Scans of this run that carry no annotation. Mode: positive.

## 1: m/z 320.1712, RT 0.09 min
108.0358 [5]; 111.9746 [6]; 128.9644 [24]; 129.9094 [7]; 146.8373 [6]; 146.8731 [5]; 152.9045 [6]; 154.9151 [24]; 158.9184 [5]; 163.0792 [6]; 184.0586 [6]; 201.0092 [6]; 202.9059 [100]; 244.7756 [5]; 244.9935 [6]; 245.7560 [5]; 288.8583 [5]

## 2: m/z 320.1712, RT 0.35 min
109.9785 [11]; 112.0871 [100]; 125.0532 [39]; 125.0824 [18]; 140.9070 [30]; 142.1104 [16]; 144.0673 [10]; 160.8710 [28]; 173.0320 [27]; 189.1023 [14]; 189.1545 [17]; 196.0210 [10]; 201.1849 [14]; 202.9046 [82]; 202.9987 [18]; 237.0594 [10]; 252.0209 [13]; 264.8279 [22]

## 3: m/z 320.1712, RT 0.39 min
104.0384 [24]; 121.9560 [85]; 122.0060 [18]; 129.8806 [100]; 132.0715 [20]; 135.8718 [25]; 144.9364 [29]; 147.8759 [16]; 154.8945 [57]; 156.8828 [48]; 159.0279 [63]; 165.9419 [18]; 168.9070 [60]; 168.9646 [16]; 173.9024 [16]; 177.0730 [51]; 202.9031 [57]; 220.9119 [99]

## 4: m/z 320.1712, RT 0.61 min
100.0428 [10]; 125.0589 [100]; 125.9828 [7]; 129.0087 [8]; 135.0777 [12]; 148.9053 [6]; 159.9083 [27]; 159.9370 [12]; 171.0276 [19]; 179.9055 [15]; 186.9224 [13]; 196.2076 [23]; 197.8871 [8]; 202.8988 [72]; 202.9985 [6]; 215.8654 [15]; 268.9410 [8]; 303.9112 [5]

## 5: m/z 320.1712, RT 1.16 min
100.0461 [100]; 106.0607 [58]; 118.9205 [19]; 118.9622 [10]; 125.0609 [32]; 139.0716 [28]; 140.9226 [27]; 140.9628 [12]; 147.1021 [94]; 156.8574 [27]; 161.1929 [12]; 182.9202 [28]; 193.8188 [11]; 202.9087 [85]; 220.9208 [30]; 222.8530 [20]; 228.0690 [12]; 232.8721 [13]

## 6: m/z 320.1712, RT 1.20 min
100.9951 [39]; 122.9505 [44]; 122.9843 [18]; 125.0585 [100]; 144.9138 [28]; 149.8638 [24]; 203.0272 [18]; 206.9016 [32]; 222.9013 [48]; 227.8519 [14]; 260.0483 [18]; 263.9781 [15]; 286.0730 [13]; 298.1948 [15]; 300.7907 [13]; 301.1877 [24]; 313.8304 [21]; 314.1805 [13]

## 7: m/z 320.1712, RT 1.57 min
110.0688 [8]; 111.0885 [47]; 125.0730 [100]; 127.0265 [50]; 127.0679 [11]; 131.9828 [9]; 136.0848 [38]; 139.0063 [10]; 140.0698 [39]; 152.9031 [37]; 163.0302 [54]; 169.9053 [32]; 180.0782 [7]; 198.9356 [8]; 200.9242 [8]; 231.1194 [13]; 300.9548 [22]; 303.2894 [7]

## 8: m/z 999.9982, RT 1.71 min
122.9201 [100]; 124.9206 [12]; 206.8771 [30]; 230.8070 [31]; 290.8416 [63]; 326.7954 [14]; 351.1015 [21]; 472.7252 [16]; 505.6585 [12]; 580.6545 [13]; 600.6381 [20]; 604.5052 [30]; 604.6443 [15]; 854.2599 [12]; 877.9331 [47]; 908.5181 [24]; 918.4459 [35]; 921.2531 [14]

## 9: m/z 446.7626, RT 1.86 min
174.8994 [15]; 203.0497 [2]; 212.8525 [100]; 214.8486 [21]; 250.8090 [9]

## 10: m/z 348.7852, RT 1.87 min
117.8710 [12]; 205.8468 [6]; 212.8492 [100]; 214.8513 [74]; 217.1852 [7]; 222.1229 [6]; 239.0806 [8]; 240.7739 [6]; 242.1550 [6]; 245.0371 [9]; 248.2841 [7]; 248.7438 [6]; 273.2265 [7]; 275.9895 [6]; 277.8160 [6]; 289.3157 [7]; 329.9600 [6]; 340.7572 [11]

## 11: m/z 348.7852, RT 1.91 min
147.1010 [8]; 165.9524 [8]; 192.1698 [10]; 198.1940 [14]; 212.8503 [100]; 214.8555 [45]; 247.9341 [7]; 271.7823 [7]; 291.8822 [8]; 301.1777 [8]; 307.0880 [9]; 307.2689 [7]; 310.1556 [9]; 326.7560 [8]; 344.3187 [8]

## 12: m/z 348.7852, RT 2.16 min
112.1118 [58]; 115.1209 [7]; 127.0544 [7]; 151.0370 [13]; 154.1118 [7]; 173.1051 [6]; 210.0372 [6]; 212.1435 [26]; 212.8543 [100]; 228.8285 [6]; 236.0626 [6]; 250.9409 [10]; 287.0807 [6]; 294.2244 [7]; 303.8262 [6]; 313.2577 [6]; 322.1417 [7]; 344.1360 [6]

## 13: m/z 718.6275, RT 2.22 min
174.8950 [6]; 212.8527 [100]; 214.8496 [18]; 330.7735 [55]; 332.7729 [15]; 348.7868 [3]; 368.7211 [3]; 370.7291 [2]; 448.6963 [11]; 450.6981 [5]

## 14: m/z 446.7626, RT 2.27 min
174.8959 [14]; 212.8525 [100]; 214.8484 [27]

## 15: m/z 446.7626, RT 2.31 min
174.8965 [10]; 212.8528 [100]; 214.8507 [28]

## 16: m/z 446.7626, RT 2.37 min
120.0765 [3]; 174.8962 [19]; 212.8512 [100]; 214.8487 [19]

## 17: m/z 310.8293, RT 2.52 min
103.9041 [5]; 104.9992 [15]; 105.0774 [7]; 118.9208 [90]; 119.0044 [5]; 130.0726 [5]; 136.9298 [100]; 152.8966 [9]; 177.0499 [12]; 208.0160 [36]; 209.1029 [15]; 287.1411 [6]; 289.0918 [5]

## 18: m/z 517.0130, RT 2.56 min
110.0670 [39]; 169.1450 [9]; 174.8932 [100]; 175.9019 [9]; 212.8546 [20]; 219.1174 [16]; 228.1278 [24]; 250.8121 [31]; 339.8523 [21]; 354.9100 [10]; 368.7866 [6]; 378.0929 [13]; 380.8495 [5]; 384.2151 [8]; 404.8200 [7]; 436.7721 [18]; 502.3372 [6]; 506.0046 [6]

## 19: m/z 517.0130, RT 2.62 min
116.0629 [44]; 119.8938 [10]; 174.8940 [100]; 176.8720 [26]; 193.1016 [18]; 236.1383 [25]; 237.7842 [24]; 244.1388 [19]; 247.1169 [18]; 250.7854 [25]; 252.8002 [71]; 300.8977 [19]; 316.0720 [12]; 321.2336 [17]; 322.8574 [24]; 322.9157 [12]; 380.8427 [39]; 455.3143 [14]

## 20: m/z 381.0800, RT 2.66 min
112.1098 [100]; 129.1399 [39]; 134.0635 [12]; 137.0864 [25]; 158.9209 [27]; 166.8609 [25]; 198.1307 [32]; 202.9101 [20]; 208.1860 [9]; 221.1353 [13]; 221.9822 [11]; 248.9702 [12]; 253.0266 [19]; 282.8790 [67]; 284.8852 [16]; 290.1507 [10]; 293.0949 [17]; 325.1177 [19]

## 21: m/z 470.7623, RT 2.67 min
110.0686 [47]; 115.9486 [10]; 129.1042 [10]; 136.9312 [16]; 156.8952 [15]; 169.0731 [15]; 200.9164 [13]; 216.8474 [10]; 216.8981 [100]; 226.1442 [27]; 226.1883 [9]; 232.8649 [20]; 233.0191 [11]; 238.0832 [14]; 300.8824 [10]; 332.8656 [11]; 338.8292 [12]; 418.7521 [15]

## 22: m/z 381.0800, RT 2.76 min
112.1105 [100]; 113.1135 [14]; 136.9535 [18]; 145.0876 [14]; 148.0098 [20]; 190.0515 [28]; 202.9061 [98]; 203.1339 [16]; 203.2109 [8]; 210.9604 [28]; 220.9254 [26]; 227.8805 [13]; 242.8957 [19]; 250.1575 [8]; 264.8635 [32]; 282.8793 [8]; 288.9037 [11]; 288.9567 [8]

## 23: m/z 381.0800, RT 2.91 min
112.1121 [100]; 126.0938 [30]; 129.1380 [19]; 162.0727 [33]; 166.8563 [30]; 187.0642 [21]; 202.9092 [97]; 203.8885 [15]; 204.9479 [17]; 208.8352 [43]; 216.8739 [16]; 220.9157 [85]; 221.0817 [17]; 237.9536 [23]; 274.8150 [10]; 276.8287 [14]; 282.8667 [40]; 324.8426 [13]

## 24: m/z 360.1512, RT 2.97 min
101.0249 [58]; 117.0549 [31]; 127.0366 [36]; 131.0434 [20]; 153.0740 [22]; 174.0751 [27]; 183.9144 [23]; 198.8940 [44]; 202.9012 [30]; 214.8591 [45]; 220.9177 [78]; 221.0663 [21]; 231.8607 [20]; 244.8919 [24]; 266.8704 [27]; 280.8832 [27]; 282.8755 [100]; 300.8844 [77]

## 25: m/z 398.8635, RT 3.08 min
156.0932 [25]; 180.8727 [8]; 180.9709 [13]; 202.9250 [10]; 206.8934 [13]; 220.9294 [37]; 221.9171 [20]; 222.9241 [8]; 234.8396 [14]; 240.8519 [9]; 282.8747 [100]; 283.0013 [10]; 283.1354 [11]; 304.8429 [18]; 309.8461 [18]; 322.1479 [24]; 322.1908 [7]; 336.7881 [8]

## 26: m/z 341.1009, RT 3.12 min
102.9420 [5]; 115.0871 [24]; 135.1165 [12]; 136.9311 [14]; 140.9508 [20]; 165.0842 [13]; 180.9101 [7]; 198.9169 [6]; 202.9104 [100]; 204.0443 [5]; 204.9294 [6]; 214.8389 [14]; 215.8712 [9]; 220.9167 [7]; 222.9084 [7]; 240.1029 [8]; 245.7380 [6]; 304.8668 [7]

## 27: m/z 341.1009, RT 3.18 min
115.0884 [33]; 130.0941 [8]; 136.1632 [6]; 144.8825 [36]; 176.0639 [16]; 180.0950 [37]; 202.9086 [100]; 203.0108 [7]; 203.2523 [8]; 208.9218 [11]; 214.8552 [21]; 219.8224 [29]; 220.9143 [37]; 232.8610 [27]; 262.8644 [25]; 292.2720 [5]; 317.7805 [6]; 321.8620 [7]

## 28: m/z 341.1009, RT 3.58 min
103.0558 [11]; 113.0571 [17]; 136.9308 [13]; 140.9475 [18]; 144.8870 [8]; 161.9006 [18]; 162.8861 [8]; 178.8716 [9]; 184.0537 [4]; 185.0749 [5]; 198.8946 [15]; 198.9492 [5]; 202.9071 [100]; 202.9963 [8]; 204.8991 [23]; 214.8662 [11]; 222.9095 [8]; 224.8520 [7]

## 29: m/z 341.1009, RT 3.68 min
105.0701 [62]; 113.1060 [11]; 119.0480 [40]; 133.0186 [48]; 136.9250 [9]; 137.0646 [11]; 140.0795 [44]; 144.8922 [46]; 184.8984 [30]; 200.8752 [23]; 200.9216 [35]; 202.9066 [100]; 204.9040 [27]; 220.9184 [34]; 222.9123 [18]; 228.9244 [52]; 254.8418 [8]; 282.8819 [19]

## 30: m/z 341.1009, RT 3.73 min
110.0667 [50]; 115.0490 [44]; 115.0824 [7]; 128.8764 [7]; 142.9606 [7]; 150.0630 [23]; 176.0663 [6]; 178.8702 [8]; 184.8892 [20]; 202.9079 [100]; 204.9006 [29]; 213.8627 [15]; 213.8923 [6]; 220.9176 [47]; 236.8622 [24]; 263.1872 [6]; 266.0477 [9]; 282.8896 [11]

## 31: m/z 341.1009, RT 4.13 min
136.9244 [27]; 139.1023 [11]; 142.8898 [14]; 157.0681 [14]; 162.9040 [5]; 184.8905 [7]; 196.8626 [21]; 202.9103 [100]; 204.9021 [39]; 220.9299 [10]; 222.9348 [8]; 222.9743 [5]; 223.2093 [6]; 227.2744 [6]; 236.8627 [18]; 258.8490 [9]; 265.8037 [8]; 266.1488 [5]

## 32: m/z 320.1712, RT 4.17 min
118.9195 [8]; 142.9503 [3]; 159.8861 [6]; 161.8920 [17]; 168.9001 [12]; 171.0662 [14]; 182.9095 [18]; 183.9065 [11]; 184.9021 [26]; 185.0607 [10]; 202.9092 [100]; 205.8934 [3]; 215.8602 [10]; 220.9242 [17]; 242.8911 [8]; 258.9192 [15]; 271.8098 [4]; 290.8598 [7]

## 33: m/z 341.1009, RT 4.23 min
105.0689 [52]; 112.8938 [13]; 132.0790 [9]; 136.9277 [55]; 140.0341 [23]; 142.9439 [32]; 174.9978 [10]; 178.9022 [14]; 187.8760 [18]; 194.8807 [24]; 201.9214 [9]; 202.9128 [100]; 204.8986 [20]; 205.9065 [15]; 206.8832 [10]; 220.9223 [40]; 243.9926 [8]; 273.8375 [21]

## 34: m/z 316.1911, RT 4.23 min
100.9198 [10]; 107.0495 [100]; 108.0479 [15]; 112.1101 [7]; 118.9190 [81]; 119.0468 [34]; 120.9505 [10]; 136.9304 [54]; 152.8992 [8]; 154.9043 [7]; 182.9075 [11]; 197.8561 [6]; 198.8825 [33]; 202.9133 [16]; 215.8741 [19]; 218.8499 [8]; 243.8923 [6]; 280.8758 [7]

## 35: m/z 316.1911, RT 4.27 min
103.0477 [25]; 104.0570 [28]; 107.0497 [96]; 108.0507 [45]; 108.0717 [30]; 118.9231 [42]; 119.0450 [31]; 136.9328 [100]; 151.0701 [17]; 169.9064 [19]; 182.9074 [20]; 184.9163 [18]; 198.8826 [46]; 202.9088 [74]; 214.8556 [26]; 216.8540 [22]; 254.8332 [17]; 282.8780 [29]

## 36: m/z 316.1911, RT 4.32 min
102.9415 [18]; 107.0516 [100]; 108.0536 [17]; 109.0594 [14]; 118.9214 [53]; 119.0482 [69]; 120.9502 [20]; 136.0552 [26]; 136.9303 [68]; 151.0757 [91]; 152.8966 [13]; 154.9139 [22]; 174.9351 [13]; 182.9101 [33]; 198.8865 [33]; 202.9105 [13]; 202.9542 [15]; 214.8578 [40]

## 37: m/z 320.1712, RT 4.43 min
100.0423 [23]; 104.9404 [6]; 136.9267 [10]; 159.8993 [17]; 160.1736 [14]; 182.9082 [46]; 184.9044 [27]; 198.8925 [11]; 198.9399 [11]; 200.9088 [11]; 202.9062 [100]; 214.8556 [21]; 220.8758 [16]; 220.9155 [7]; 232.8708 [12]; 253.1469 [14]; 256.8272 [8]; 262.9094 [6]

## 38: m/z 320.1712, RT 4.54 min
103.9639 [14]; 122.9484 [15]; 136.9295 [23]; 153.9843 [8]; 156.9095 [7]; 159.8971 [28]; 159.9505 [7]; 160.0714 [23]; 160.9306 [15]; 169.9354 [22]; 172.0652 [11]; 182.9104 [10]; 184.9152 [16]; 186.9078 [9]; 196.9139 [9]; 202.9091 [100]; 220.9157 [42]; 258.9367 [11]

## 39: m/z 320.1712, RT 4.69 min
100.0445 [53]; 109.0290 [28]; 118.0804 [24]; 118.9205 [60]; 120.9531 [20]; 121.9621 [32]; 140.9556 [56]; 182.9067 [77]; 184.9030 [100]; 186.9062 [41]; 198.8915 [35]; 200.9167 [26]; 202.9047 [73]; 212.9136 [22]; 214.8479 [11]; 215.8695 [20]; 220.9171 [81]; 262.8477 [51]

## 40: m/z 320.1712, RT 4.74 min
102.9486 [20]; 106.9399 [31]; 120.9502 [40]; 122.9473 [25]; 136.9347 [13]; 143.0847 [17]; 168.9035 [30]; 171.1991 [8]; 184.9007 [38]; 186.9130 [23]; 198.8783 [21]; 200.9293 [33]; 201.9216 [7]; 202.9081 [100]; 203.0067 [7]; 203.8788 [13]; 220.9181 [71]; 246.8809 [10]

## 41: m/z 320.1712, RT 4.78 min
103.9556 [46]; 104.9518 [6]; 120.9573 [28]; 124.9515 [9]; 136.8808 [11]; 136.9270 [100]; 159.8992 [62]; 168.0881 [7]; 176.9381 [7]; 181.9016 [27]; 181.9326 [15]; 184.9063 [16]; 186.9099 [13]; 198.8816 [13]; 202.9092 [93]; 220.9140 [15]; 244.8893 [15]; 256.8304 [17]

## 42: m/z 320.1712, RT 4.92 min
101.0440 [9]; 118.9190 [9]; 122.9391 [5]; 125.9336 [5]; 136.9322 [8]; 152.8946 [27]; 160.9087 [13]; 171.0555 [5]; 182.8989 [8]; 183.9053 [19]; 184.9001 [8]; 186.9124 [33]; 200.9190 [20]; 202.9080 [100]; 220.9207 [18]; 224.8792 [10]; 224.9228 [4]; 278.1191 [6]

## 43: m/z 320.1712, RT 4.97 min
101.0471 [8]; 119.8897 [7]; 125.0534 [16]; 136.9952 [12]; 141.8834 [22]; 152.9077 [11]; 182.9087 [20]; 183.9149 [6]; 184.8970 [23]; 184.9345 [6]; 186.9051 [6]; 190.8753 [14]; 200.9253 [11]; 202.9059 [100]; 213.8499 [6]; 220.9173 [22]; 231.7531 [7]; 256.8264 [17]

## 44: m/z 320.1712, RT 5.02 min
100.0438 [23]; 134.8953 [13]; 136.9287 [4]; 146.1245 [2]; 149.0543 [4]; 160.8959 [6]; 174.9943 [6]; 182.9161 [8]; 184.8942 [19]; 186.9127 [8]; 190.8533 [3]; 198.8873 [7]; 200.9365 [5]; 202.9074 [100]; 211.2367 [2]; 215.8619 [7]; 220.9193 [23]; 251.7870 [3]

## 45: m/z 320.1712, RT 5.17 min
100.0519 [8]; 113.0537 [4]; 120.9525 [7]; 120.9973 [4]; 121.0237 [3]; 121.0980 [4]; 136.9349 [6]; 140.9536 [9]; 142.0831 [4]; 159.8991 [8]; 168.8971 [15]; 170.0921 [8]; 182.9081 [16]; 184.9103 [4]; 200.9189 [6]; 202.9090 [100]; 214.8595 [21]; 220.9196 [26]

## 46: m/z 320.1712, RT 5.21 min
114.9470 [12]; 118.9230 [3]; 120.9656 [10]; 136.9246 [5]; 136.9453 [3]; 140.8866 [5]; 159.9289 [3]; 172.0793 [2]; 182.9106 [9]; 184.8993 [5]; 186.9099 [5]; 196.8173 [2]; 200.9173 [11]; 201.9267 [6]; 202.9054 [100]; 202.9904 [2]; 220.9378 [7]; 244.8968 [3]

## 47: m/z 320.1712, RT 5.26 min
101.0619 [41]; 120.9524 [50]; 128.9450 [13]; 135.9125 [13]; 136.8857 [11]; 136.9298 [22]; 138.9682 [10]; 143.0195 [6]; 154.1004 [15]; 159.8918 [21]; 182.9025 [17]; 184.8441 [8]; 196.8639 [20]; 202.9075 [100]; 214.8577 [15]; 220.9173 [30]; 223.8176 [12]; 234.8775 [15]

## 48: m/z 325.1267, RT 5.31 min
119.0798 [7]; 136.9340 [3]; 136.9669 [4]; 137.0939 [15]; 184.8931 [21]; 186.9121 [3]; 189.8348 [2]; 202.9106 [100]; 203.2188 [3]; 203.2515 [5]; 204.9182 [9]; 220.9214 [18]; 222.9071 [5]; 229.8654 [5]; 246.1660 [4]; 254.0085 [3]; 262.7036 [4]

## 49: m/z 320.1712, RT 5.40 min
100.0520 [11]; 116.9419 [13]; 122.9417 [15]; 125.0634 [28]; 152.9239 [9]; 159.9009 [12]; 168.9078 [13]; 182.9137 [22]; 184.8986 [43]; 185.8521 [14]; 186.9142 [8]; 190.8473 [7]; 200.9189 [8]; 202.9097 [100]; 208.8340 [9]; 220.9255 [11]; 222.8749 [11]; 256.8194 [18]

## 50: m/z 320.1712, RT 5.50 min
103.9458 [12]; 118.9194 [16]; 123.0500 [24]; 125.0683 [14]; 140.9470 [7]; 141.8883 [28]; 159.8941 [18]; 169.8597 [15]; 182.9106 [40]; 186.9100 [16]; 187.1786 [7]; 198.1185 [17]; 201.9097 [19]; 202.9055 [100]; 202.9991 [9]; 223.9790 [7]; 256.8177 [10]; 260.8907 [6]

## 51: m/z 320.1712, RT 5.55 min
112.9769 [12]; 120.9579 [26]; 121.9544 [10]; 122.9484 [23]; 125.0596 [15]; 136.9270 [28]; 157.0623 [20]; 164.8391 [9]; 168.9052 [9]; 182.9051 [24]; 184.8960 [38]; 198.8872 [12]; 202.9097 [100]; 204.9224 [13]; 204.9634 [9]; 212.8585 [16]; 220.9237 [65]; 256.8262 [19]

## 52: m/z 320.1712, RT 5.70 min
100.0442 [9]; 125.0544 [17]; 136.9284 [8]; 140.9537 [21]; 142.9510 [10]; 144.9353 [21]; 148.9009 [20]; 159.8887 [18]; 184.9049 [6]; 186.9130 [13]; 200.9167 [10]; 202.8462 [21]; 202.9081 [100]; 206.8203 [7]; 220.9162 [28]; 244.8913 [9]; 246.0687 [10]; 256.8158 [12]

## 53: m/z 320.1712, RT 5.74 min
100.0449 [15]; 116.0668 [10]; 120.9491 [9]; 125.0567 [16]; 140.9474 [15]; 142.8839 [22]; 151.0357 [54]; 159.8920 [21]; 193.9265 [9]; 200.9204 [12]; 202.9102 [100]; 203.2021 [10]; 220.9077 [21]; 224.8744 [7]; 233.1123 [10]; 244.8804 [19]; 272.2244 [5]; 304.8567 [6]

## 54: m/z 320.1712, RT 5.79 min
100.0370 [11]; 118.9187 [13]; 122.9507 [6]; 125.0627 [21]; 128.9428 [10]; 159.9018 [14]; 160.8869 [8]; 181.8707 [7]; 182.9053 [9]; 184.9024 [23]; 186.9191 [16]; 200.9130 [13]; 202.9061 [100]; 215.8749 [6]; 220.9190 [66]; 256.8181 [20]; 274.8266 [11]; 303.7795 [8]

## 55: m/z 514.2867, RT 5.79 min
100.0485 [100]; 102.0498 [39]; 125.0749 [29]; 140.0420 [46]; 140.1649 [7]; 193.0179 [13]; 198.1590 [7]; 234.8324 [49]; 247.8414 [8]; 261.0101 [28]; 261.0842 [77]; 261.1425 [11]; 289.1527 [8]; 295.8681 [21]; 308.2440 [18]; 322.1655 [35]; 338.9995 [9]; 368.7689 [9]

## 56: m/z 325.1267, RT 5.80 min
118.9248 [5]; 121.0350 [3]; 136.9292 [10]; 140.9583 [6]; 161.0423 [5]; 184.8983 [19]; 184.9528 [7]; 202.9107 [100]; 203.0328 [4]; 203.0978 [3]; 209.0666 [3]; 220.9117 [41]; 232.8678 [28]; 261.0156 [4]; 283.9079 [4]; 293.1468 [3]; 296.0053 [5]; 311.2448 [5]

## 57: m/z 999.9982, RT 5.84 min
101.0386 [12]; 129.0952 [100]; 180.1768 [7]; 260.7330 [7]; 295.2563 [6]; 315.1249 [10]; 320.9131 [8]; 360.7717 [7]; 510.5983 [10]; 530.4521 [7]; 532.9865 [7]; 608.2899 [9]; 679.9427 [6]; 768.8160 [7]; 770.5005 [9]; 906.6154 [6]; 970.0494 [10]; 993.0318 [7]

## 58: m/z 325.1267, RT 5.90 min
120.9165 [8]; 124.9889 [12]; 128.8744 [8]; 129.0644 [8]; 149.9422 [4]; 151.8965 [9]; 152.9047 [21]; 168.9006 [5]; 178.8790 [15]; 202.9093 [100]; 203.0887 [7]; 220.9135 [46]; 220.9547 [14]; 233.2840 [5]; 238.8736 [3]; 246.8857 [19]; 262.8747 [59]; 311.1337 [3]

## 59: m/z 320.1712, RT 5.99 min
122.0824 [31]; 125.0574 [13]; 126.0634 [23]; 140.9143 [18]; 142.9155 [10]; 152.9040 [11]; 154.8946 [12]; 156.0810 [26]; 160.8696 [12]; 183.0802 [8]; 183.9301 [10]; 184.9030 [17]; 201.9062 [11]; 202.9075 [100]; 209.0993 [18]; 220.9187 [18]; 246.8279 [17]; 260.8913 [7]

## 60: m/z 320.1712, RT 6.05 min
100.0428 [6]; 111.0408 [20]; 118.9175 [8]; 122.8821 [6]; 134.8902 [9]; 140.9153 [5]; 156.9110 [4]; 159.8951 [12]; 172.9393 [4]; 179.0699 [9]; 184.9042 [15]; 198.8452 [4]; 200.9262 [29]; 202.9070 [100]; 214.8346 [11]; 226.7884 [6]; 256.8212 [6]; 275.8608 [3]

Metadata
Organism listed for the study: Homo sapiens
MS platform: 6530 QTOF
Title: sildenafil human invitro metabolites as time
